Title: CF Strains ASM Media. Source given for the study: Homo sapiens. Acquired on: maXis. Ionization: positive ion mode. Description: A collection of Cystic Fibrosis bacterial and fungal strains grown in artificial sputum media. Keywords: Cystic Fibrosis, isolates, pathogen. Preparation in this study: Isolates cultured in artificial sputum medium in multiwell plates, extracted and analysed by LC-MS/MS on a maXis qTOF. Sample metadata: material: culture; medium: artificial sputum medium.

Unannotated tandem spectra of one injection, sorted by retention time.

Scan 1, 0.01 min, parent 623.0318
|| m/z || Relative ||
|| 110.9923 || 0.10 ||
|| 185.9514 || 0.11 ||
|| 204.9700 || 0.09 ||
|| 269.9447 || 0.09 ||
|| 331.9551 || 0.10 ||
|| 351.9626 || 0.13 ||
|| 372.9590 || 0.10 ||
|| 373.9666 || 0.09 ||
|| 393.9719 || 0.14 ||
|| 415.9737 || 0.09 ||
|| 455.9901 || 0.16 ||
|| 457.9823 || 0.12 ||
|| 475.9903 || 0.19 ||
|| 477.9876 || 0.25 ||
|| 540.0063 || 0.66 ||
|| 541.0016 || 0.16 ||
|| 558.0130 || 0.35 ||
|| 623.0301 || 1.00 ||

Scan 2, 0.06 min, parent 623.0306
|| m/z || Relative ||
|| 125.9926 || 0.17 ||
|| 144.0054 || 0.10 ||
|| 245.9354 || 0.16 ||
|| 267.9400 || 0.12 ||
|| 310.0107 || 0.09 ||
|| 393.9723 || 0.24 ||
|| 413.9723 || 0.23 ||
|| 414.9584 || 0.10 ||
|| 415.9715 || 0.26 ||
|| 455.9852 || 0.20 ||
|| 473.9994 || 0.09 ||
|| 475.9907 || 0.26 ||
|| 477.9883 || 0.40 ||
|| 540.0038 || 1.00 ||
|| 541.0093 || 0.15 ||
|| 558.0153 || 0.32 ||
|| 558.0894 || 0.10 ||
|| 623.0322 || 0.76 ||

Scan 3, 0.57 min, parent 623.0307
|| m/z || Relative ||
|| 261.9510 || 0.10 ||
|| 307.9237 || 0.10 ||
|| 331.9565 || 0.24 ||
|| 333.9435 || 0.10 ||
|| 351.9517 || 0.14 ||
|| 393.9702 || 0.31 ||
|| 413.9788 || 0.12 ||
|| 414.0334 || 0.10 ||
|| 415.9732 || 0.10 ||
|| 455.9860 || 0.25 ||
|| 457.9852 || 0.12 ||
|| 475.9888 || 0.15 ||
|| 476.9858 || 0.14 ||
|| 477.9858 || 0.39 ||
|| 540.0038 || 1.00 ||
|| 558.0165 || 0.37 ||
|| 599.3585 || 0.11 ||
|| 623.0329 || 0.84 ||

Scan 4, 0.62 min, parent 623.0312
|| m/z || Relative ||
|| 206.9688 || 0.10 ||
|| 216.8882 || 0.11 ||
|| 292.0055 || 0.14 ||
|| 331.9606 || 0.20 ||
|| 336.9977 || 0.10 ||
|| 352.9458 || 0.10 ||
|| 413.9731 || 0.10 ||
|| 414.9873 || 0.11 ||
|| 415.9719 || 0.22 ||
|| 455.9848 || 0.15 ||
|| 456.0464 || 0.11 ||
|| 457.9861 || 0.14 ||
|| 475.9944 || 0.20 ||
|| 477.9907 || 0.27 ||
|| 540.0070 || 1.00 ||
|| 558.0161 || 0.34 ||
|| 602.0284 || 0.10 ||
|| 623.0320 || 0.77 ||

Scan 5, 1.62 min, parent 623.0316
|| m/z || Relative ||
|| 269.9375 || 0.21 ||
|| 289.9434 || 0.12 ||
|| 336.9394 || 0.10 ||
|| 351.9549 || 0.19 ||
|| 393.9668 || 0.31 ||
|| 398.9688 || 0.09 ||
|| 411.9934 || 0.11 ||
|| 413.9728 || 0.20 ||
|| 415.9820 || 0.28 ||
|| 422.9391 || 0.10 ||
|| 455.9892 || 0.25 ||
|| 475.9909 || 0.21 ||
|| 477.9907 || 0.35 ||
|| 538.0099 || 0.11 ||
|| 540.0068 || 0.77 ||
|| 540.0673 || 0.10 ||
|| 558.0143 || 0.29 ||
|| 623.0313 || 1.00 ||

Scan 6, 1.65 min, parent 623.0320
|| m/z || Relative ||
|| 232.9181 || 0.11 ||
|| 242.7985 || 0.11 ||
|| 245.9339 || 0.13 ||
|| 331.9591 || 0.15 ||
|| 351.9658 || 0.19 ||
|| 387.4042 || 0.11 ||
|| 393.9711 || 0.39 ||
|| 395.9708 || 0.12 ||
|| 413.9754 || 0.25 ||
|| 415.9619 || 0.24 ||
|| 455.9908 || 0.19 ||
|| 475.9928 || 0.26 ||
|| 477.9922 || 0.52 ||
|| 480.0048 || 0.15 ||
|| 540.0042 || 0.68 ||
|| 541.0016 || 0.15 ||
|| 558.0097 || 0.39 ||
|| 623.0295 || 1.00 ||

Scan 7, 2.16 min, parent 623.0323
|| m/z || Relative ||
|| 206.9660 || 0.11 ||
|| 248.9199 || 0.11 ||
|| 289.9454 || 0.21 ||
|| 331.9528 || 0.11 ||
|| 373.9701 || 0.11 ||
|| 393.9679 || 0.31 ||
|| 413.9742 || 0.18 ||
|| 415.9825 || 0.11 ||
|| 455.9854 || 0.44 ||
|| 457.9763 || 0.17 ||
|| 475.9888 || 0.28 ||
|| 477.9871 || 0.33 ||
|| 502.8892 || 0.11 ||
|| 540.0058 || 1.00 ||
|| 541.0006 || 0.19 ||
|| 558.0155 || 0.23 ||
|| 559.0133 || 0.15 ||
|| 623.0319 || 0.82 ||

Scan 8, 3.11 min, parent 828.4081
|| m/z || Relative ||
|| 213.0833 || 0.08 ||
|| 213.1198 || 0.07 ||
|| 241.0858 || 0.07 ||
|| 242.1475 || 0.29 ||
|| 276.1214 || 0.09 ||
|| 307.1641 || 0.07 ||
|| 341.1495 || 0.15 ||
|| 341.2208 || 0.11 ||
|| 343.2266 || 0.07 ||
|| 471.1619 || 0.15 ||
|| 488.1985 || 1.00 ||
|| 489.2023 || 0.28 ||
|| 490.1985 || 0.12 ||
|| 553.2935 || 0.09 ||
|| 587.2674 || 0.12 ||
|| 588.2657 || 0.09 ||
|| 681.3487 || 0.08 ||
|| 828.4112 || 0.24 ||

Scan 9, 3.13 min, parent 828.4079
|| m/z || Relative ||
|| 130.0485 || 0.08 ||
|| 147.0799 || 0.08 ||
|| 177.0929 || 0.08 ||
|| 213.0929 || 0.13 ||
|| 242.1522 || 0.09 ||
|| 244.0859 || 0.09 ||
|| 276.1173 || 0.15 ||
|| 341.1447 || 0.14 ||
|| 341.2222 || 0.11 ||
|| 341.2775 || 0.11 ||
|| 349.1108 || 0.09 ||
|| 471.1702 || 0.16 ||
|| 488.1991 || 1.00 ||
|| 488.2531 || 0.16 ||
|| 489.1973 || 0.16 ||
|| 490.2277 || 0.12 ||
|| 587.2701 || 0.21 ||
|| 828.4098 || 0.12 ||

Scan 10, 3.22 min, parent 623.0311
|| m/z || Relative ||
|| 113.0797 || 0.19 ||
|| 143.8290 || 0.16 ||
|| 201.1254 || 0.22 ||
|| 287.9451 || 0.16 ||
|| 333.9472 || 0.18 ||
|| 352.0259 || 0.16 ||
|| 393.9684 || 0.39 ||
|| 413.9763 || 0.20 ||
|| 455.9851 || 0.54 ||
|| 476.0008 || 0.20 ||
|| 477.9927 || 0.25 ||
|| 540.0059 || 0.95 ||
|| 540.0868 || 0.25 ||
|| 541.0127 || 0.28 ||
|| 558.0146 || 0.36 ||
|| 588.8160 || 0.17 ||
|| 619.5175 || 0.17 ||
|| 623.0301 || 1.00 ||

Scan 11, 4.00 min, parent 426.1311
|| m/z || Relative ||
|| 84.0844 || 0.12 ||
|| 134.0582 || 0.15 ||
|| 139.0981 || 0.13 ||
|| 176.0570 || 0.27 ||
|| 197.0693 || 0.30 ||
|| 202.0757 || 0.19 ||
|| 209.1134 || 0.12 ||
|| 219.0921 || 0.12 ||
|| 223.0868 || 0.26 ||
|| 224.0603 || 0.12 ||
|| 247.0912 || 0.60 ||
|| 248.0935 || 0.19 ||
|| 252.0817 || 0.13 ||
|| 275.0803 || 1.00 ||
|| 276.0862 || 0.23 ||
|| 305.0361 || 0.13 ||
|| 349.0954 || 0.12 ||
|| 383.1146 || 0.15 ||

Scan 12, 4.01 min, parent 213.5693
|| m/z || Relative ||
|| 108.0426 || 0.17 ||
|| 120.0417 || 0.19 ||
|| 130.0687 || 0.17 ||
|| 131.9330 || 0.27 ||
|| 135.0319 || 0.25 ||
|| 135.0510 || 0.20 ||
|| 135.9719 || 0.22 ||
|| 150.0769 || 0.17 ||
|| 153.0400 || 0.19 ||
|| 154.0651 || 0.33 ||
|| 159.0642 || 0.16 ||
|| 162.0537 || 0.19 ||
|| 170.0576 || 0.19 ||
|| 172.0744 || 0.32 ||
|| 174.0426 || 0.20 ||
|| 177.0450 || 0.17 ||
|| 197.0677 || 0.17 ||
|| 198.0891 || 1.00 ||

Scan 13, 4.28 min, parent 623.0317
|| m/z || Relative ||
|| 86.0978 || 0.20 ||
|| 235.0892 || 0.12 ||
|| 312.0079 || 0.14 ||
|| 329.9541 || 0.12 ||
|| 331.9561 || 0.25 ||
|| 351.9575 || 0.14 ||
|| 393.9728 || 0.23 ||
|| 413.9763 || 0.15 ||
|| 415.9816 || 0.17 ||
|| 455.9821 || 0.16 ||
|| 458.9869 || 0.13 ||
|| 475.9892 || 0.30 ||
|| 477.9918 || 0.13 ||
|| 494.0099 || 0.17 ||
|| 540.0034 || 1.00 ||
|| 541.0200 || 0.17 ||
|| 558.0152 || 0.34 ||
|| 623.0299 || 0.74 ||

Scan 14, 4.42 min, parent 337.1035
|| m/z || Relative ||
|| 120.0440 || 0.18 ||
|| 124.0751 || 0.10 ||
|| 140.0681 || 0.08 ||
|| 149.0446 || 0.14 ||
|| 162.0543 || 0.09 ||
|| 176.0553 || 1.00 ||
|| 176.9737 || 0.11 ||
|| 185.0094 || 0.08 ||
|| 194.0839 || 0.11 ||
|| 200.0596 || 0.13 ||
|| 202.0988 || 0.08 ||
|| 209.0819 || 0.09 ||
|| 218.0668 || 0.21 ||
|| 218.0990 || 0.09 ||
|| 219.0699 || 0.09 ||
|| 225.1180 || 0.08 ||
|| 263.0847 || 0.09 ||
|| 271.1514 || 0.10 ||

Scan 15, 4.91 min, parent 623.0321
|| m/z || Relative ||
|| 125.9952 || 0.24 ||
|| 152.0756 || 0.14 ||
|| 225.0673 || 0.14 ||
|| 245.9387 || 0.18 ||
|| 331.9576 || 0.19 ||
|| 393.9677 || 0.27 ||
|| 414.9873 || 0.18 ||
|| 415.9756 || 0.23 ||
|| 455.9910 || 0.27 ||
|| 475.9861 || 0.21 ||
|| 477.9876 || 0.44 ||
|| 494.0136 || 0.15 ||
|| 539.8947 || 0.15 ||
|| 540.0080 || 0.87 ||
|| 541.0037 || 0.15 ||
|| 542.0209 || 0.14 ||
|| 558.0185 || 0.39 ||
|| 623.0331 || 1.00 ||

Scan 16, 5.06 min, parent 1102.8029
|| m/z || Relative ||
|| 136.0578 || 0.08 ||
|| 482.9422 || 0.09 ||
|| 487.7726 || 0.12 ||
|| 502.3101 || 0.09 ||
|| 540.9151 || 0.48 ||
|| 541.9158 || 0.16 ||
|| 542.9077 || 0.25 ||
|| 544.2915 || 0.09 ||
|| 560.8991 || 0.25 ||
|| 561.6425 || 0.08 ||
|| 561.8856 || 0.19 ||
|| 562.8950 || 1.00 ||
|| 562.9620 || 0.13 ||
|| 563.0472 || 0.09 ||
|| 563.8984 || 0.14 ||
|| 564.8949 || 0.19 ||
|| 581.9048 || 0.10 ||
|| 584.9031 || 0.08 ||

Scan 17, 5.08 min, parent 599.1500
|| m/z || Relative ||
|| 102.0715 || 0.21 ||
|| 123.1204 || 0.16 ||
|| 127.0397 || 0.14 ||
|| 129.1003 || 0.14 ||
|| 131.0819 || 0.16 ||
|| 193.0192 || 0.13 ||
|| 228.0714 || 0.17 ||
|| 299.1047 || 0.15 ||
|| 300.1064 || 0.20 ||
|| 314.0948 || 0.73 ||
|| 315.1004 || 1.00 ||
|| 316.1060 || 0.26 ||
|| 317.1143 || 0.30 ||
|| 328.1743 || 0.14 ||
|| 378.9799 || 0.14 ||
|| 541.9150 || 0.14 ||
|| 549.1626 || 0.14 ||
|| 549.2625 || 0.15 ||

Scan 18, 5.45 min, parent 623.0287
|| m/z || Relative ||
|| 125.9888 || 0.18 ||
|| 171.1491 || 0.19 ||
|| 186.0166 || 0.18 ||
|| 204.9776 || 0.19 ||
|| 250.9154 || 0.18 ||
|| 290.9263 || 0.22 ||
|| 311.9482 || 0.20 ||
|| 331.9629 || 0.38 ||
|| 413.9720 || 0.30 ||
|| 414.0415 || 0.18 ||
|| 415.9673 || 0.26 ||
|| 455.9929 || 0.31 ||
|| 475.9778 || 0.37 ||
|| 477.9834 || 0.43 ||
|| 540.0084 || 0.83 ||
|| 541.0143 || 0.29 ||
|| 558.0171 || 0.30 ||
|| 623.0316 || 1.00 ||

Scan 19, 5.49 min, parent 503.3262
|| m/z || Relative ||
|| 147.0436 || 0.07 ||
|| 152.0977 || 0.07 ||
|| 159.0646 || 0.06 ||
|| 197.1059 || 0.07 ||
|| 202.1076 || 0.09 ||
|| 207.0948 || 0.07 ||
|| 221.9914 || 0.07 ||
|| 222.1839 || 0.07 ||
|| 244.1689 || 1.00 ||
|| 245.1781 || 0.11 ||
|| 245.2144 || 0.08 ||
|| 246.9804 || 0.07 ||
|| 260.1656 || 0.38 ||
|| 261.1655 || 0.12 ||
|| 369.1953 || 0.06 ||
|| 381.2551 || 0.07 ||
|| 401.1914 || 0.07 ||
|| 457.2955 || 0.09 ||

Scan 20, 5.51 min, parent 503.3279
|| m/z || Relative ||
|| 98.0668 || 0.10 ||
|| 160.9984 || 0.09 ||
|| 164.9239 || 0.09 ||
|| 188.1074 || 0.07 ||
|| 208.2003 || 0.08 ||
|| 242.1513 || 0.08 ||
|| 244.1680 || 0.96 ||
|| 260.1641 || 1.00 ||
|| 261.1642 || 0.22 ||
|| 277.1383 || 0.07 ||
|| 329.7752 || 0.07 ||
|| 331.2062 || 0.09 ||
|| 349.1514 || 0.08 ||
|| 376.8391 || 0.10 ||
|| 391.0634 || 0.08 ||
|| 392.2081 || 0.09 ||
|| 406.2039 || 0.08 ||
|| 416.2086 || 0.08 ||

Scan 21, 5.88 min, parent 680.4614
|| m/z || Relative ||
|| 131.0023 || 0.18 ||
|| 133.0809 || 0.19 ||
|| 142.0940 || 0.20 ||
|| 197.1283 || 0.20 ||
|| 200.1428 || 0.17 ||
|| 234.8152 || 0.20 ||
|| 289.1358 || 0.18 ||
|| 357.2432 || 0.22 ||
|| 375.1779 || 0.18 ||
|| 409.2103 || 0.25 ||
|| 413.2858 || 0.21 ||
|| 454.2063 || 0.19 ||
|| 554.0089 || 0.18 ||
|| 564.2651 || 0.18 ||
|| 599.0331 || 0.19 ||
|| 617.0019 || 0.18 ||
|| 674.9935 || 0.20 ||
|| 680.4664 || 1.00 ||

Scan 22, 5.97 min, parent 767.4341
|| m/z || Relative ||
|| 85.0772 || 0.04 ||
|| 128.0321 || 0.05 ||
|| 137.0615 || 0.05 ||
|| 141.9448 || 0.04 ||
|| 267.0951 || 0.05 ||
|| 267.8753 || 0.04 ||
|| 319.2195 || 0.06 ||
|| 335.2176 || 0.09 ||
|| 337.2309 || 0.10 ||
|| 338.2350 || 0.05 ||
|| 436.1349 || 0.05 ||
|| 451.1728 || 0.07 ||
|| 453.1880 || 1.00 ||
|| 453.2541 || 0.05 ||
|| 453.2961 || 0.04 ||
|| 454.1932 || 0.22 ||
|| 454.7447 || 0.05 ||
|| 581.1097 || 0.04 ||

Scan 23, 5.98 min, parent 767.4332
|| m/z || Relative ||
|| 164.9240 || 0.06 ||
|| 222.1722 || 0.06 ||
|| 247.1701 || 0.07 ||
|| 264.0499 || 0.07 ||
|| 292.9237 || 0.07 ||
|| 331.2896 || 0.07 ||
|| 335.2160 || 0.13 ||
|| 337.1623 || 0.08 ||
|| 360.2213 || 0.09 ||
|| 389.7399 || 0.06 ||
|| 404.3152 || 0.07 ||
|| 414.1997 || 0.07 ||
|| 452.9109 || 0.08 ||
|| 453.1862 || 1.00 ||
|| 454.1877 || 0.39 ||
|| 455.1982 || 0.11 ||
|| 540.2045 || 0.09 ||
|| 624.9822 || 0.07 ||

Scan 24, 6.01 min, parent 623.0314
|| m/z || Relative ||
|| 125.9945 || 0.16 ||
|| 131.0023 || 0.16 ||
|| 307.1779 || 0.15 ||
|| 331.9506 || 0.25 ||
|| 337.2424 || 0.19 ||
|| 388.1951 || 0.15 ||
|| 393.9649 || 0.17 ||
|| 413.9775 || 0.19 ||
|| 415.9695 || 0.16 ||
|| 455.9879 || 0.47 ||
|| 457.9792 || 0.15 ||
|| 475.9938 || 0.36 ||
|| 477.9920 || 0.35 ||
|| 485.7203 || 0.17 ||
|| 540.0030 || 0.99 ||
|| 558.0127 || 0.30 ||
|| 621.2455 || 0.23 ||
|| 623.0328 || 1.00 ||

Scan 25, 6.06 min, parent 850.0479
|| m/z || Relative ||
|| 119.0976 || 0.13 ||
|| 164.9266 || 0.13 ||
|| 171.1025 || 0.15 ||
|| 231.0926 || 0.15 ||
|| 256.8162 || 0.16 ||
|| 295.1222 || 0.13 ||
|| 357.1982 || 0.14 ||
|| 369.1191 || 0.15 ||
|| 415.2033 || 0.15 ||
|| 420.9835 || 0.18 ||
|| 432.2454 || 0.14 ||
|| 437.1919 || 1.00 ||
|| 438.1978 || 0.49 ||
|| 455.0329 || 0.12 ||
|| 469.3446 || 0.14 ||
|| 697.0635 || 0.13 ||
|| 735.4710 || 0.12 ||
|| 800.0657 || 0.13 ||

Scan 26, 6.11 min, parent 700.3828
|| m/z || Relative ||
|| 286.1803 || 1.00 ||
|| 287.1832 || 0.24 ||
|| 288.1933 || 0.04 ||
|| 437.1881 || 0.14 ||
|| 438.1924 || 0.03 ||
|| 587.0469 || 0.03 ||

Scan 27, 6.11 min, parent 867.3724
|| m/z || Relative ||
|| 152.0732 || 0.03 ||
|| 266.0562 || 0.03 ||
|| 316.8086 || 0.03 ||
|| 415.2138 || 0.03 ||
|| 437.1907 || 0.11 ||
|| 438.1931 || 0.05 ||
|| 441.5186 || 0.04 ||
|| 452.8852 || 0.03 ||
|| 453.1673 || 1.00 ||
|| 453.3414 || 0.03 ||
|| 454.1691 || 0.37 ||
|| 455.1673 || 0.12 ||
|| 455.2573 || 0.03 ||
|| 456.1659 || 0.07 ||

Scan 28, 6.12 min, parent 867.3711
|| m/z || Relative ||
|| 137.0567 || 0.04 ||
|| 187.0864 || 0.04 ||
|| 227.1837 || 0.04 ||
|| 236.0900 || 0.04 ||
|| 281.1299 || 0.04 ||
|| 376.2026 || 0.04 ||
|| 437.1884 || 0.10 ||
|| 438.1898 || 0.07 ||
|| 439.1910 || 0.05 ||
|| 449.2344 || 0.05 ||
|| 453.1692 || 1.00 ||
|| 453.2599 || 0.07 ||
|| 454.1697 || 0.26 ||
|| 455.1646 || 0.16 ||
|| 455.2870 || 0.04 ||
|| 456.1650 || 0.06 ||
|| 594.5554 || 0.04 ||
|| 663.0288 || 0.04 ||

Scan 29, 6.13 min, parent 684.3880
|| m/z || Relative ||
|| 120.0540 || 0.05 ||
|| 235.1472 || 0.04 ||
|| 267.1194 || 0.04 ||
|| 268.1671 || 0.17 ||
|| 269.1787 || 0.05 ||
|| 270.1849 || 1.00 ||
|| 271.1880 || 0.19 ||
|| 272.1976 || 0.10 ||
|| 272.2590 || 0.04 ||
|| 294.3200 || 0.04 ||
|| 340.2534 || 0.04 ||
|| 408.2014 || 0.04 ||
|| 437.1929 || 0.20 ||
|| 437.2727 || 0.04 ||
|| 438.1931 || 0.07 ||
|| 439.1952 || 0.05 ||
|| 547.4617 || 0.04 ||
|| 622.9905 || 0.04 ||

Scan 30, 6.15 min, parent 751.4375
|| m/z || Relative ||
|| 86.0978 || 0.10 ||
|| 120.0801 || 0.11 ||
|| 229.1174 || 0.10 ||
|| 277.9298 || 0.14 ||
|| 303.1775 || 0.12 ||
|| 337.1110 || 0.09 ||
|| 361.1273 || 0.10 ||
|| 395.2571 || 0.11 ||
|| 421.2769 || 0.10 ||
|| 437.1934 || 1.00 ||
|| 437.2471 || 0.15 ||
|| 438.1045 || 0.10 ||
|| 438.1960 || 0.37 ||
|| 439.1453 || 0.14 ||
|| 453.1683 || 0.10 ||
|| 526.7383 || 0.11 ||
|| 595.1810 || 0.11 ||
|| 735.0933 || 0.11 ||
